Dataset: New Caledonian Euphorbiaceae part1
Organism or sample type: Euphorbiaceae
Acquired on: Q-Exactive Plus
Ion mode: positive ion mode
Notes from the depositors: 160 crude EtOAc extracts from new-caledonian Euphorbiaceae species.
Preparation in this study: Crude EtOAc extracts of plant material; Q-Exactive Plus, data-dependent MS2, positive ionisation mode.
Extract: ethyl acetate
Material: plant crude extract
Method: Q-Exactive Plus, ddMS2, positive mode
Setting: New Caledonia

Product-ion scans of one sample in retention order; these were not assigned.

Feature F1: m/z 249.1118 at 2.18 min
over 50% | 249.1116	159.0801	187.0750
20 to 50% | 131.0854	204.0778	189.0906	161.0958	129.0696	231.1011
5 to 20% | 157.0645	171.0799	216.0777	143.0853	199.0751

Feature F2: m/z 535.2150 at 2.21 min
over 50% | 205.0468	293.0989	307.1147	234.0858
5 to 20% | 247.0937	535.2145	249.0726	308.1181	294.1020	64.0743	218.0549	206.0504
up to 5% | 233.0777	219.0622

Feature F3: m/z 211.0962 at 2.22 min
over 50% | 179.0700
20 to 50% | 167.0700	123.0440	151.0752
5 to 20% | 149.0595	180.0735	105.0701	133.0646	193.0856	181.0857	121.0648
up to 5% | 211.0952	165.0906	150.0677

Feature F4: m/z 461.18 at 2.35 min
over 50% | 234.0859
20 to 50% | 114.0914
5 to 20% | 219.0624	235.0894	461.1787
up to 5% | 209.1639	322.2486	96.0808	228.1590	189.0521	227.1752	247.0941	339.2751	69.0702

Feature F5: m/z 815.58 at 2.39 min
over 50% | 815.5822
up to 5% | 458.4422	229.9535	425.1565	796.5580	476.1997	245.2141	243.8186	95.1171	630.2247	77.9370	120.8854

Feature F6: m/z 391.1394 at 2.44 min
over 50% | 359.1125	189.0546
20 to 50% | 83.0133	97.0289	267.1015	177.0546	95.0497	239.1061	201.0909	69.0342	225.0910	197.0959	97.0652	295.0972

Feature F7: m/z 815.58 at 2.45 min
over 50% | 815.5810
5 to 20% | 64.0497
up to 5% | 64.0534	747.7859	678.2799	500.6049	417.0006	472.6722	433.0049

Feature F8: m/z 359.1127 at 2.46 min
over 50% | 359.1131
20 to 50% | 189.0549	83.0134	97.0289
5 to 20% | 177.0550	97.0654	267.1021	95.0497	239.1069	121.0653	149.0597	69.0342	109.0652	201.0916

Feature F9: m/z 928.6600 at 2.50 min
over 50% | 928.6621	927.6593

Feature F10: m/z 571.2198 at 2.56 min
over 50% | 313.1069
20 to 50% | 239.0702	151.0390	121.0285	345.1331
5 to 20% | 153.0545	285.1116	239.1065	314.1112	267.1013	299.0911	288.0582	122.0321	287.0552

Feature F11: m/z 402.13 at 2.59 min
over 50% | 153.0179
5 to 20% | 154.0212	114.0913
up to 5% | 249.1113	231.1012	143.0335	209.1643	250.1150	96.0810	228.1589

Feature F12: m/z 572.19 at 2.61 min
over 50% | 153.0180	173.0596	217.0853	167.0702
20 to 50% | 114.0914	190.0623	353.1376	311.1268	205.0853	145.0647	321.1125	329.1007
5 to 20% | 279.1010	293.1158

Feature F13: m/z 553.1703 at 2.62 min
over 50% | 383.1487	291.1012	323.1273	351.1223	263.1064	355.1176	114.0916
20 to 50% | 319.0959	336.0989	308.1039	153.0182	352.1292	290.0936	248.0829

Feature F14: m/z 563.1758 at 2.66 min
over 50% | 153.0180	141.0544
5 to 20% | 114.0914	147.0800	215.1056
up to 5% | 213.0913	185.0965	193.0857	301.1062	137.0598	233.1179	231.0647	177.0542	142.0577

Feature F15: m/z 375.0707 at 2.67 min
over 50% | 360.0466	375.0701	342.0362
20 to 50% | 345.0227	344.0519
5 to 20% | 329.0285	361.0507	343.0406	314.0411	316.0568	359.0393
up to 5% | 331.0435	315.0481	326.0412

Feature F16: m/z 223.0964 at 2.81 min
over 50% | 205.0856
20 to 50% | 177.0907	223.0960
5 to 20% | 206.0889
up to 5% | 195.1013	178.0940	155.9745	62.0191

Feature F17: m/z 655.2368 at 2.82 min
over 50% | 205.0468
5 to 20% | 247.0938	114.0913	234.0860
up to 5% | 233.0776	206.0506	427.1339	263.0889	218.0550	209.1647	175.0360	245.0780	228.1599	322.2478

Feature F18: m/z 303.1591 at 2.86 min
over 50% | 151.0388	303.1587
20 to 50% | 109.1013	151.1115	191.0700	159.0803	177.0909
5 to 20% | 179.1063	137.0959	217.0857	97.0651	99.0808	151.0752	201.0906

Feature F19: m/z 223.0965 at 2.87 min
over 50% | 205.0857
20 to 50% | 177.0908	223.0960
5 to 20% | 206.0891
up to 5% | 195.1015	63.9143	155.9746	62.0190	177.0565	178.0946	177.9559

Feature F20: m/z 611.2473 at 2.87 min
over 50% | 189.0520
20 to 50% | 203.0676	414.1643	217.0833
5 to 20% | 413.1572	399.1413	114.0915	611.2490	383.1453	204.0744	415.1715
up to 5% | 151.0391	167.0699	190.0558

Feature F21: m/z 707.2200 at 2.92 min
over 50% | 151.0371	181.0472
20 to 50% | 167.0682	152.0405	221.0781	303.0827	123.0427	304.0857	182.0508
5 to 20% | 139.0373	168.0716	222.0812	165.0527	107.0481

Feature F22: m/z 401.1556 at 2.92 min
over 50% | 153.0164	315.0824	167.0683	114.0902
20 to 50% | 330.1058	217.0831	107.0481	343.1140
5 to 20% | 159.0786	247.0935	291.0975	187.0730	271.0935	323.1234

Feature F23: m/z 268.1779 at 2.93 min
over 50% | 74.0958
20 to 50% | 195.0886
5 to 20% | 268.1763	175.1203
up to 5% | 196.0915	75.0991	147.0891	81.0690

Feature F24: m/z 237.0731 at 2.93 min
over 50% | 237.0719
20 to 50% | 222.0486
5 to 20% | 176.0438	207.0254	204.0384	193.0467	191.0307	213.9192	178.0596	55.9343	183.9092	64.0702
up to 5% | 201.9201	209.0774

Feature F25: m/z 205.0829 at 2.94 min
over 50% | 145.0638	173.0586
20 to 50% | 117.0693
5 to 20% | 155.0593	190.0611	115.0537	205.0846	146.0670	161.0587
up to 5% | 174.0620	118.0724	129.0691	103.0540	130.0404

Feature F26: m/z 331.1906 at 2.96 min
over 50% | 313.1795
20 to 50% | 171.1167	225.1634	295.1689
5 to 20% | 213.1272	185.1324	211.1118	183.1167	197.1323	267.1743	239.1795	253.1580	314.1830	316.0897

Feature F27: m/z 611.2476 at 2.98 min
over 50% | 189.0521
20 to 50% | 203.0676	217.0834	414.1644
5 to 20% | 413.1571	399.1411	611.2465	114.0915	204.0750	415.1687
up to 5% | 190.0555	233.0785	191.0701	383.1472

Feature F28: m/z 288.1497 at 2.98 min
over 50% | 195.0916	288.1492
5 to 20% | 94.0655	196.0949
up to 5% | 92.0495

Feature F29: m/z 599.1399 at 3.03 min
over 50% | 121.0284	317.0650
5 to 20% | 139.0387	81.0339	109.0285	97.0286	318.0688
up to 5% | 265.0703	114.0913	85.0287	122.0319	69.0340	95.0494	127.0392

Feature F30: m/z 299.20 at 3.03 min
over 50% | 121.0648	135.0803	197.1320
20 to 50% | 299.2002	119.0855	147.1166	105.0700	145.1009	171.1165	281.1892	253.1949	133.1010	107.0857	161.0959

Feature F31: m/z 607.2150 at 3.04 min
over 50% | 412.1486
20 to 50% | 397.1252	394.1385	382.1381
5 to 20% | 379.1149	413.1523	363.1211	383.1454	411.1416	114.0913	381.1300	201.0521	395.1425	367.1149

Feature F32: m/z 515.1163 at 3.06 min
over 50% | 352.0549
20 to 50% | 353.0624	114.0912
5 to 20% | 185.0422	515.1148	203.0526
up to 5% | 153.0178	335.2169	337.2345	377.9012	323.6756

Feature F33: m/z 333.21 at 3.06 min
over 50% | 145.1011	135.0803	119.0858	269.1893	105.0701	159.1167	169.1010	121.1013	95.0859	149.0957	121.0650	255.1742	161.0958	318.0629

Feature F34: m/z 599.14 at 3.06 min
over 50% | 121.0284	317.0651
5 to 20% | 318.0684	122.0317
up to 5% | 139.0388	81.0339	114.0915	97.0287	319.0706	85.0288

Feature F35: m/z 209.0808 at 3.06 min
over 50% | 149.0596	121.0648	106.0415
20 to 50% | 177.0545	93.0338	125.0597
5 to 20% | 153.0909	91.0546	93.0702	181.0857	55.0185	103.0544	203.9380	75.0445

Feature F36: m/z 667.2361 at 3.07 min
over 50% | 440.1436
20 to 50% | 425.1199
5 to 20% | 441.1478	64.0303	205.0466	667.2351	203.0676	114.0915
up to 5% | 249.0730	439.1335	219.0627	204.0399	177.0528	176.0446

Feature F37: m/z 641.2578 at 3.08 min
over 50% | 413.1565	233.0781	189.0520	247.0937
20 to 50% | 234.0854	399.1411	444.1747
5 to 20% | 429.1518	114.0913	641.2555	414.1588	216.0751	232.0706	219.0619

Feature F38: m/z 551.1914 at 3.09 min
over 50% | 123.0440	139.0387
5 to 20% | 124.0473	151.0388	140.0420
up to 5% | 273.0749	233.1168	215.1062	175.0752	147.0438	145.1010	187.1114	171.1168	163.0387

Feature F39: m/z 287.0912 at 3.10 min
over 50% | 287.0909	244.0725
20 to 50% | 272.0674	259.0959	231.1008
5 to 20% | 195.0914	245.0789	241.0851	231.0654	228.0775	241.1216	201.0910	269.0800	203.1066

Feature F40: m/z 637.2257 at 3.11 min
over 50% | 440.1439
20 to 50% | 410.1326	425.1206
5 to 20% | 637.2249	114.0915	395.1094	441.1440	175.0367
up to 5% | 412.1494	411.1371	439.1382	521.0714	369.7328	536.8461

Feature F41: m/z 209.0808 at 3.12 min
over 50% | 149.0594	121.0647	106.0414
20 to 50% | 177.0544	93.0337	203.9380	125.0595
5 to 20% | 91.0546	93.0702	153.0909	181.0857	103.0543	75.0444	55.0185

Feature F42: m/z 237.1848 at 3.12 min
over 50% | 179.1427
5 to 20% | 167.1427	213.9223	71.0496	151.1114	99.0442	161.1322	95.0857	183.9116	81.0702	159.1166	55.9350	107.0857	121.1010

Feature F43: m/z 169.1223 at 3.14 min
over 50% | 141.1271
20 to 50% | 71.0860	71.0496	99.0806
5 to 20% | 81.0703	141.0544	67.0546
up to 5% | 128.9507	142.1305	117.9595	109.0287	146.9818	123.1168	95.0858

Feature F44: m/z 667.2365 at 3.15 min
over 50% | 440.1430
20 to 50% | 425.1190	205.0468
5 to 20% | 114.0913	439.1360	441.1477
up to 5% | 204.0394	381.2967	442.1661	370.8643	333.0232	411.1392	83.9604

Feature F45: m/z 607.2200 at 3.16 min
over 50% | 410.1328
20 to 50% | 114.0914	395.1086
5 to 20% | 412.1469	411.1364
up to 5% | 228.1597	502.8084	538.0043	283.3224	219.8211	201.0542	89.0597	69.0704

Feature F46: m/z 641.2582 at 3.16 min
over 50% | 233.0781	413.1566	189.0518	247.0936	234.0854
20 to 50% | 399.1416	444.1756	114.0913
5 to 20% | 429.1510	64.0755	205.0462	414.1594	64.0792	232.0704

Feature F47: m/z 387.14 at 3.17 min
over 50% | 137.0595
20 to 50% | 181.0491	191.0700	151.0387
5 to 20% | 167.0700	114.0912	163.0747	131.0489
up to 5% | 173.0594	83.0859	143.0485	175.0751	138.0629	181.0849

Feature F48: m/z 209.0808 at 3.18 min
over 50% | 149.0594	121.0647	106.0414
20 to 50% | 177.0542	93.0337	125.0595	203.9377	55.0184
5 to 20% | 93.0701	103.0544	181.0856	91.0545	153.0905	209.0802

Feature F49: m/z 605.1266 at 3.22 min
over 50% | 322.0441	305.0622
20 to 50% | 323.0508
5 to 20% | 121.0284	114.0912	605.1236	167.0325
up to 5% | 89.0600	306.0652	324.0579	217.8766	56.0007	167.0698	75.9468

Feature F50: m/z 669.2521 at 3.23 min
over 50% | 233.0781	247.0938	189.0520
20 to 50% | 234.0857
5 to 20% | 205.0470	444.1732	429.1512	441.1497
up to 5% | 413.1568	248.0980	235.0917	399.1402	216.0754	443.1664

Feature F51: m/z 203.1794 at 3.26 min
over 50% | 203.1790	147.1165
20 to 50% | 95.0857	133.1010	109.1013	119.0855	121.1012	105.0700	107.0856	161.1321
5 to 20% | 81.0702	175.1479	93.0700	69.0703

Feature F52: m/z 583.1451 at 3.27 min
over 50% | 121.0284	301.0701
5 to 20% | 63.9569	302.0740
up to 5% | 139.0389	167.0705	81.0339	122.0319	109.0283	97.0288	114.0912	85.0289	137.0596

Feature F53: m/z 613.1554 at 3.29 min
over 50% | 121.0284	331.0807
5 to 20% | 137.0595	151.0390	332.0840
up to 5% | 181.0502	167.0700	316.0576	114.0915	122.0318	301.0710	139.0388

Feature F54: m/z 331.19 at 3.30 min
over 50% | 271.1689	299.1639	121.0284	253.1585	281.1536
20 to 50% | 331.1893	316.0574	197.0965	263.1420	239.1060
5 to 20% | 185.0963	224.1190	135.0802	211.1118

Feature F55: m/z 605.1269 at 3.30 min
over 50% | 322.0444
20 to 50% | 323.0514	114.0914
5 to 20% | 305.0630	605.1251
up to 5% | 121.0282	167.0695	167.7894	228.1585	240.9539	108.9296	197.7910

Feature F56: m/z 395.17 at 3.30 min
over 50% | 98.0967	311.1167
5 to 20% | 182.1536
up to 5% | 312.1180	114.0914	395.1753	372.9996	96.0811	99.1001	294.0896	57.0705	293.1067

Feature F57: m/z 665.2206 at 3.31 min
over 50% | 440.1437
20 to 50% | 425.1201
5 to 20% | 441.1465	231.0619	114.0916	217.0469	176.0444
up to 5% | 426.1177	219.0620	204.0392	371.1072	401.1186	189.0526	273.0534

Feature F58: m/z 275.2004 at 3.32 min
over 50% | 133.1010	275.1999	105.0700	119.0855	147.1166
20 to 50% | 81.0703	91.0545	107.0856	95.0857	145.1009	93.0701	67.0547	204.0414	131.0854

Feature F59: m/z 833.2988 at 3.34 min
over 50% | 175.0363
20 to 50% | 205.0468
5 to 20% | 453.1508	439.1349	440.1431	65.0456
up to 5% | 429.1508	176.0395	635.2051	621.1887	410.1314	415.1354	441.1524	483.1602

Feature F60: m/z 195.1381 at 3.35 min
over 50% | 81.0703	135.1167	93.0702	67.0548
20 to 50% | 133.1011	95.0858	91.0545	107.0857	79.0548	149.1322	195.1379	159.1165	81.0340	69.0704

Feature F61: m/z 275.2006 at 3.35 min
over 50% | 133.1011	105.0701	119.0856	275.2000	147.1167
20 to 50% | 91.0545	81.0703	93.0702	107.0857	145.1010	79.0547	95.0858	131.0854	67.0548

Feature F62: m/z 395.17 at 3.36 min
over 50% | 98.0966	311.1166
5 to 20% | 182.1538
up to 5% | 114.0916	312.1188	395.1750	294.0901	96.0812	57.0704	99.1000	293.1063

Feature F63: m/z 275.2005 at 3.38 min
over 50% | 133.1011	275.1999	105.0700	119.0856	147.1166	81.0703
20 to 50% | 145.1010	95.0857	91.0544	107.0858	93.0701	67.0547	109.1014	131.0854

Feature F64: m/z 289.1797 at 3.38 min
over 50% | 289.1792
5 to 20% | 185.0958	135.0438
up to 5% | 63.9439	253.1583	121.1012	161.0592	173.0957	211.1116	187.1111	271.1695	177.0914	199.1120	186.0984

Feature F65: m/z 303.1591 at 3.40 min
over 50% | 303.1586	151.0388
20 to 50% | 109.1013	151.1116	159.0804
5 to 20% | 177.0910	191.0699	179.1064	137.0961	243.1377	97.0650	95.0858	201.0905	151.0751

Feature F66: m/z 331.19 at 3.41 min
over 50% | 213.1272	313.1801	169.1009	331.1890	171.1169	157.1014	139.0390
20 to 50% | 271.1687	177.0542	185.1320	155.0852	253.1579	183.1169	195.1161

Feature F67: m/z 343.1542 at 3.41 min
over 50% | 161.0595	311.1274	265.0856
20 to 50% | 293.1170	175.0751	297.1117	163.0749	137.0596
5 to 20% | 233.0959	261.0911	131.0488	278.0941	343.1537	265.1213

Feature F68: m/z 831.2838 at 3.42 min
over 50% | 175.0363
20 to 50% | 205.0468
5 to 20% | 453.1519	440.1422
up to 5% | 439.1352	176.0392	621.2000	409.1237	201.0521	635.2076	617.1963	173.0206	454.1504	204.0379

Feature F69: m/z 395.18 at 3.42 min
over 50% | 98.0967
20 to 50% | 311.1170
5 to 20% | 182.1536	64.9629
up to 5% | 114.0916	312.1200	96.0811	85.0652	214.0270	99.0999	159.1173	69.0703	81.0707

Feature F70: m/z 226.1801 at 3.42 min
over 50% | 180.1744	83.0859	81.0703	95.0858	97.1015	163.1479
20 to 50% | 107.0857	121.1012	69.0705	226.1800	93.0702	55.0548	57.0705	67.0548

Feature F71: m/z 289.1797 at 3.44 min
over 50% | 289.1792
5 to 20% | 185.0958	135.0438
up to 5% | 253.1582	121.1012	161.0591	187.1114	161.0959	211.1115	199.1113	95.0857	173.0961	271.1688	186.0993

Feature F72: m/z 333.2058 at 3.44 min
over 50% | 333.2034	83.0495	255.1742	171.1164
20 to 50% | 135.0801	143.0853	199.1120	121.0647	159.1168	145.1007	175.1115	227.1792	107.0855	105.0697

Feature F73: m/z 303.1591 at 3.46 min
over 50% | 303.1584	151.0387
20 to 50% | 109.1013	159.0802	191.0698	151.1113
5 to 20% | 177.0911	179.1065	137.0962	95.0856	97.0649	151.0750	133.1010	107.0855

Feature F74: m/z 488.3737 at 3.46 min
over 50% | 470.3622
20 to 50% | 248.1640	185.1321	471.3650
5 to 20% | 187.1476	189.1635	199.1478	203.1788	207.1736	95.0859	135.1163	109.1012	133.1010	407.3324

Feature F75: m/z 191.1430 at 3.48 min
over 50% | 191.1428	173.1323	133.1010
20 to 50% | 131.0854	105.0701	109.1013	107.0857	147.1166	149.1322	121.1011	145.1012
5 to 20% | 95.0857	93.0702	81.0702

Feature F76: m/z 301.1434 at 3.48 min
over 50% | 301.1430
20 to 50% | 286.1194
5 to 20% | 271.0958	135.0437	176.0832
up to 5% | 175.0749	95.0857	287.1230	107.0856	255.2092	119.0856	151.0752	133.1013	215.1426

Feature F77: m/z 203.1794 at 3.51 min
over 50% | 203.1790	147.1165	95.0857
20 to 50% | 109.1012	81.0702	105.0700	119.0855	107.0856	133.1010	161.1322
5 to 20% | 121.1011	93.0701	175.1478	69.0704

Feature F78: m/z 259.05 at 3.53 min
over 50% | 241.0437	213.0487
20 to 50% | 240.0503
5 to 20% | 212.0552	176.0830	231.0588	242.0475	151.0751	225.8867
up to 5% | 207.8766	177.0863	226.0205	214.0525	208.8847

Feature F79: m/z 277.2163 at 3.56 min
over 50% | 93.0701	81.0703	107.0857	79.0547	277.2160	135.1168	95.0858
20 to 50% | 121.1011	67.0548	133.1011	105.0702	147.1165	119.0855	109.1014

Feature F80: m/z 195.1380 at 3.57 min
over 50% | 81.0703	93.0702	135.1167	67.0548
20 to 50% | 133.1011	95.0858	107.0857	91.0546	79.0547	149.1324	159.1165	195.1376	81.0340
5 to 20% | 177.1271

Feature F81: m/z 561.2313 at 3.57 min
over 50% | 291.1197	289.1040	275.0884
20 to 50% | 276.0958	277.1043	189.0518	486.1868
5 to 20% | 114.0912	215.0676	561.2317	471.1585
up to 5% | 233.0778	487.1905	373.7566

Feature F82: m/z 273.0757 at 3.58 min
over 50% | 227.0700
20 to 50% | 255.0648	273.0753
5 to 20% | 199.0751	228.0732
up to 5% | 171.0802	256.0685	243.0646	245.0805	212.0469	184.0519	145.1010

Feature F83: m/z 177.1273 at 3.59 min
over 50% | 177.1272
20 to 50% | 159.1166	133.1010	93.0702
5 to 20% | 81.0704	131.0855	149.1324	128.9507	107.0858	121.1012	79.0544	117.0703	105.0702	135.1165

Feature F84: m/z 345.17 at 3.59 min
over 50% | 313.0339	330.0366
20 to 50% | 257.1164
5 to 20% | 163.0751	314.0389	229.1218	315.0130	285.0392	331.0403	215.1064	257.1527	216.1144	329.0283	229.0868

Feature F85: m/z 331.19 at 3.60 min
over 50% | 163.0753
20 to 50% | 83.0496	253.1592	135.0806	177.0908	281.1528
5 to 20% | 125.0959	187.1116	163.1116	313.1800	137.0957	169.1009	81.0701	95.0858

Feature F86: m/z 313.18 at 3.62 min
over 50% | 163.0752	229.0859
20 to 50% | 243.1014	313.1792	255.1377	295.1691	227.1065	215.1064	135.0803	229.1206	189.0909
5 to 20% | 163.1115	177.0906	203.1065

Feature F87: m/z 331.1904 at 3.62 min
over 50% | 163.0751
20 to 50% | 177.0908	135.0803
5 to 20% | 164.0785	125.0961	109.1014	163.1114	181.1219	189.0907
up to 5% | 107.0855	137.0960	313.1786	203.1062	147.0802

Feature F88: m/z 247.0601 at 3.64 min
over 50% | 232.0364	247.0599	217.0130
5 to 20% | 229.0859	233.0399
up to 5% | 218.0164	231.0282	201.1273	229.1205	95.0856	137.0232	224.9271	173.1321

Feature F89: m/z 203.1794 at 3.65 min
over 50% | 203.1792	147.1166
20 to 50% | 95.0858	133.1012	105.0700	119.0857	109.1014	161.1321	107.0856	121.1012
5 to 20% | 81.0703	69.0704	175.1475	84.9601

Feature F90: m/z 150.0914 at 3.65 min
over 50% | 150.0912
5 to 20% | 133.0885	105.0700	132.0806	132.1017	117.0574	67.9354
up to 5% | 126.9720	140.9510	107.0856	123.0803	88.0761	93.0702	133.0763

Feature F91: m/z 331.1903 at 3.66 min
over 50% | 163.0751
20 to 50% | 177.0907
5 to 20% | 125.0961	135.0805	109.1013	163.1114	331.1854	181.1220	313.1789	189.0905	149.0955	164.0787	295.1684
up to 5% | 147.0800
